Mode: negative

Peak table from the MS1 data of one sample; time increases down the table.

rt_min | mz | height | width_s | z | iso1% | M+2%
18.40 | 681.570 | 1.8e1 | 5 | - | - | -
18.40 | 274.784 | 1.7e1 | 6 | - | - | -
18.42 | 656.483 | 1.8e1 | 6 | - | - | -
18.43 | 466.716 | 1.4e1 | 9 | - | - | -
18.45 | 712.493 | 2.5e1 | 10 | - | - | -
18.45 | 434.649 | 2.5e1 | 7 | - | - | -
18.45 | 448.746 | 2.0e1 | 10 | - | - | -
18.45 | 247.801 | 1.4e1 | 9 | - | - | -
18.47 | 298.781 | 3.3e1 | 11 | - | - | -
18.47 | 399.707 | 2.4e1 | 7 | - | - | -
18.47 | 645.571 | 2.1e1 | 6 | - | - | -
18.47 | 102.945 | 2.0e1 | 20 | - | - | -
18.47 | 578.554 | 1.8e1 | 5 | - | - | -
18.47 | 527.674 | 1.8e1 | 12 | - | - | -
18.48 | 379.695 | 2.2e1 | 12 | - | - | -
18.48 | 435.665 | 2.1e1 | 7 | - | - | -
18.48 | 554.583 | 1.9e1 | 6 | - | - | -
18.50 | 247.930 | 3.2e1 | 32 | - | - | -
18.50 | 594.557 | 2.9e1 | 11 | - | - | -
18.50 | 356.706 | 2.5e1 | 14 | - | - | -
18.50 | 529.678 | 2.4e1 | 12 | - | - | -
18.50 | 238.859 | 1.8e1 | 8 | - | - | -
18.52 | 366.712 | 3.7e1 | 16 | - | - | -
18.52 | 240.857 | 3.2e1 | 7 | - | - | -
18.52 | 437.657 | 2.5e1 | 15 | - | - | -
18.52 | 218.817 | 1.9e1 | 7 | - | - | -
18.52 | 396.712 | 1.6e1 | 9 | - | - | -
18.54 | 394.818 | 3.0e1 | 7 | - | - | -
18.54 | 243.847 | 1.9e1 | 8 | - | - | -
18.54 | 234.867 | 1.3e1 | 9 | - | - | -
18.55 | 451.656 | 2.8e1 | 14 | - | - | -
18.55 | 592.545 | 2.6e1 | 9 | - | - | -
18.55 | 511.598 | 2.3e1 | 14 | - | - | -
18.55 | 512.602 | 2.2e1 | 8 | - | - | -
18.55 | 322.740 | 1.4e1 | 9 | - | - | -
18.55 | 355.714 | 1.2e1 | 10 | - | - | -
18.57 | 510.600 | 2.7e1 | 7 | - | - | -
18.57 | 368.722 | 2.6e1 | 8 | - | - | -
18.57 | 143.894 | 2.4e1 | 11 | - | - | -
18.57 | 408.689 | 1.9e1 | 8 | - | - | -
